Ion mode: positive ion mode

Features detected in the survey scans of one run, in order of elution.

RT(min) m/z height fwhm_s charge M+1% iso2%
1.89 290.980 3.2e1 3 - - -
1.89 275.563 2.0e1 3 - - -
1.89 668.078 1.0e1 5 - - -
1.90 229.155 4.5e1 18 - - -
1.90 355.078 4.5e1 5 - - -
1.90 213.982 3.0e1 3 - - -
1.90 347.065 2.7e1 4 - - -
1.90 524.202 1.5e1 3 - - -
1.90 171.995 1.1e1 3 - - -
1.90 334.038 1.0e1 3 - - -
1.92 189.958 5.0e1 5 - - -
1.92 217.952 3.1e1 5 - - -
1.92 261.964 1.7e1 4 - - -
1.92 279.107 1.2e1 4 - - -
1.94 241.155 3.7e1 12 - - -
1.94 130.967 3.5e1 23 - - -
1.94 142.052 1.7e1 4 - - -
1.94 188.061 1.6e1 3 - - -
1.94 112.956 9.7e0 4 - - -
1.94 114.973 1.0e1 3 - - -
1.95 169.017 3.1e1 6 - - -
1.96 133.107 3.2e1 4 - - -
1.98 213.121 1.0e1 7 - - -
1.99 260.163 4.7e1 3 - - -
2.00 636.088 1.2e1 5 - - -
2.00 247.132 3.8e1 3 - - -
2.00 219.137 3.2e1 3 - - -
2.00 143.960 1.4e1 6 - - -
2.02 114.970 1.5e1 5 - - -
2.04 233.153 4.5e1 2 - - -
2.04 702.135 1.6e1 3 - - -
2.05 193.134 1.3e1 4 - - -
2.05 364.057 1.3e1 2 - - -
2.07 186.077 1.1e1 4 - - -
2.11 114.974 1.7e1 4 - - -
2.11 261.044 1.8e1 2 - - -
2.15 246.151 1.4e1 3 - - -
2.16 422.112 3.4e1 3 - - -
2.16 111.981 1.2e1 4 - - -
2.16 112.962 1.1e1 4 - - -
2.16 100.509 1.0e1 10 - - -
2.17 159.967 1.0e1 8 - - -
2.20 123.047 1.2e1 3 - - -
2.21 158.004 1.1e1 6 - - -
2.22 143.959 1.3e1 6 - - -
2.22 481.115 4.4e1 3 - - -
2.22 569.152 2.3e1 4 - - -
2.22 570.132 1.1e1 3 - - -
2.23 173.081 2.0e1 4 - - -
2.24 412.039 1.5e1 5 - - -
2.29 160.078 4.6e1 3 - - -
2.29 203.139 4.5e1 2 - - -
2.29 296.130 2.7e1 4 - - -
2.29 145.931 1.8e1 5 - - -
2.29 115.961 1.1e1 3 - - -
2.30 128.952 5.1e1 30 - - -
2.30 111.020 2.4e1 14 - - -
2.31 181.064 3.0e1 3 - - -
2.32 347.194 1.7e1 3 - - -
2.33 243.050 1.7e1 4 - - -
2.33 139.026 1.7e1 5 - - -
2.33 112.960 1.5e1 3 - - -
2.33 109.028 1.1e1 3 - - -
2.33 111.023 3.1e1 11 - - -
2.34 102.091 1.0e1 5 - - -
2.36 158.009 1.2e1 4 - - -
2.37 283.132 2.8e1 5 - - -
2.38 159.969 1.0e1 7 - - -
2.38 314.182 1.8e1 6 - - -
2.40 130.969 5.3e1 20 - - -
2.41 156.969 1.3e1 4 - - -
2.43 215.142 1.6e1 7 - - -
2.43 162.022 1.0e1 5 - - -
2.44 117.937 1.1e1 4 - - -
2.44 307.083 1.1e1 5 - - -
2.45 128.954 5.0e1 9 - - -
2.45 143.069 3.0e1 2 - - -
2.45 111.022 2.5e1 7 - - -
2.46 186.958 3.0e1 11 - - -
2.49 114.973 1.7e1 10 - - -
2.50 443.167 1.1e1 5 - - -
2.52 116.073 2.1e1 4 - - -
2.53 115.965 1.4e1 6 - - -
2.54 189.957 4.2e1 2 - - -
2.56 114.973 1.5e1 7 - - -
2.56 391.285 1.1e1 4 - - -
2.57 131.051 5.2e1 3 - - -
2.57 103.056 3.4e1 3 - - -
2.58 165.980 1.1e1 4 - - -
2.60 112.016 1.1e1 12 - - -
2.60 179.068 3.5e1 3 - - -
2.62 434.167 2.6e1 5 - - -
2.64 368.104 3.8e1 4 - - -
2.64 186.961 2.8e1 5 - - -
2.64 504.231 1.4e1 4 - - -
2.66 128.954 4.7e1 15 - - -
2.66 308.091 1.9e1 3 - - -
2.66 159.967 1.3e1 4 - - -
2.66 157.137 1.0e1 4 - - -
2.67 203.143 5.1e1 2 - - -
2.67 137.024 1.7e1 2 - - -
2.68 261.045 4.8e1 2 - - -
2.68 195.121 2.1e1 3 - - -
2.69 355.100 2.6e1 2 - - -
2.70 141.963 4.8e1 5 - - -
2.71 186.961 4.0e1 18 - - -
2.71 115.966 1.4e1 5 - - -
2.71 111.986 1.3e1 5 - - -
2.71 433.214 1.0e1 5 - - -
2.74 404.152 3.1e1 4 - - -
2.74 145.931 1.4e1 8 - - -
2.74 360.217 1.3e1 5 - - -
2.74 455.170 1.0e1 3 - - -
2.75 141.961 4.2e1 5 - - -
2.76 114.971 1.9e1 13 - - -
2.78 246.148 2.4e1 3 - - -
2.78 111.023 2.0e1 4 - - -
2.78 117.935 1.2e1 4 - - -
2.79 274.177 1.9e1 2 - - -
2.80 159.029 2.2e1 4 - - -
2.80 110.022 1.4e1 4 - - -
2.80 185.129 1.4e1 2 - - -
2.82 100.510 1.1e1 15 - - -
2.85 112.019 1.3e1 3 - - -
2.87 159.033 3.1e1 3 - - -
2.88 115.967 1.5e1 13 - - -
2.89 816.425 1.1e1 5 - - -
2.89 158.001 1.1e1 6 - - -
2.91 236.149 1.0e1 3 - - -
2.92 363.170 4.4e1 5 - - -
2.93 229.157 2.0e1 2 - - -
2.93 360.214 1.8e1 3 - - -
2.95 186.957 3.1e1 8 1 16 -
2.96 213.162 1.1e1 3 - - -
2.96 111.986 1.1e1 5 - - -
3.00 158.006 1.9e1 5 - - -
3.02 145.932 1.5e1 8 - - -
3.03 239.143 1.8e1 5 - - -
3.04 757.186 2.0e1 4 - - -
3.05 182.969 1.4e1 5 - - -
3.07 114.971 1.4e1 9 - - -
3.07 159.965 1.1e1 6 - - -
3.08 117.933 1.1e1 4 - - -
3.10 259.044 2.6e1 3 - - -
3.11 186.958 2.9e1 5 - - -
3.12 111.982 1.7e1 4 - - -
3.12 169.982 1.4e1 11 - - -
3.14 280.133 1.4e1 2 - - -
3.15 265.160 5.1e1 3 - - -
3.15 112.017 1.3e1 11 - - -
3.20 114.970 1.8e1 6 - - -
3.21 263.148 1.7e1 3 - - -
3.22 192.069 2.5e1 3 - - -
3.22 159.092 2.4e1 2 - - -
3.22 190.081 2.2e1 3 - - -
3.22 209.099 2.1e1 4 - - -
3.23 186.963 3.4e1 8 - - -
3.23 303.145 1.9e1 4 - - -
3.23 484.056 1.8e1 4 - - -
3.24 448.189 2.1e1 2 - - -
3.25 353.087 3.7e1 4 - - -
3.25 483.047 3.4e1 3 - - -
3.25 376.172 1.6e1 3 - - -
3.25 308.168 1.4e1 3 - - -
3.25 165.058 1.3e1 2 - - -
3.25 145.933 1.3e1 7 - - -
3.25 110.019 1.3e1 14 - - -
3.26 406.136 2.7e1 3 - - -
3.26 159.965 9.6e0 3 - - -
3.27 158.005 1.4e1 15 - - -
3.29 112.959 1.8e1 8 - - -
3.30 171.994 1.5e1 6 - - -
3.32 100.508 1.3e1 8 - - -
3.32 186.959 3.6e1 13 - - -
3.33 115.965 1.6e1 13 - - -
3.33 114.969 1.6e1 7 - - -
3.33 420.145 1.3e1 4 - - -
3.33 157.039 1.1e1 5 - - -
3.34 305.159 4.4e1 3 - - -
3.34 159.971 1.0e1 4 - - -
3.36 573.252 2.2e1 3 - - -
3.36 117.936 1.3e1 9 - - -
3.37 265.156 4.4e1 3 - - -
3.37 209.155 1.9e1 2 - - -
3.37 139.022 1.1e1 5 - - -
3.39 599.160 3.5e1 4 - - -
3.39 581.155 2.7e1 6 - - -
3.41 158.007 1.0e1 6 - - -
3.42 568.120 1.3e1 5 - - -
3.43 102.089 1.4e1 5 - - -
3.48 115.963 1.4e1 3 - - -
3.49 141.961 4.3e1 32 - - -
3.50 114.975 1.7e1 6 - - -
3.50 159.969 1.1e1 3 - - -
3.51 156.969 1.2e1 6 - - -
3.53 374.231 1.5e1 4 - - -
3.54 112.960 1.3e1 8 - - -
3.55 111.987 1.6e1 11 - - -
3.55 158.003 1.6e1 12 - - -
3.55 171.994 1.2e1 5 - - -
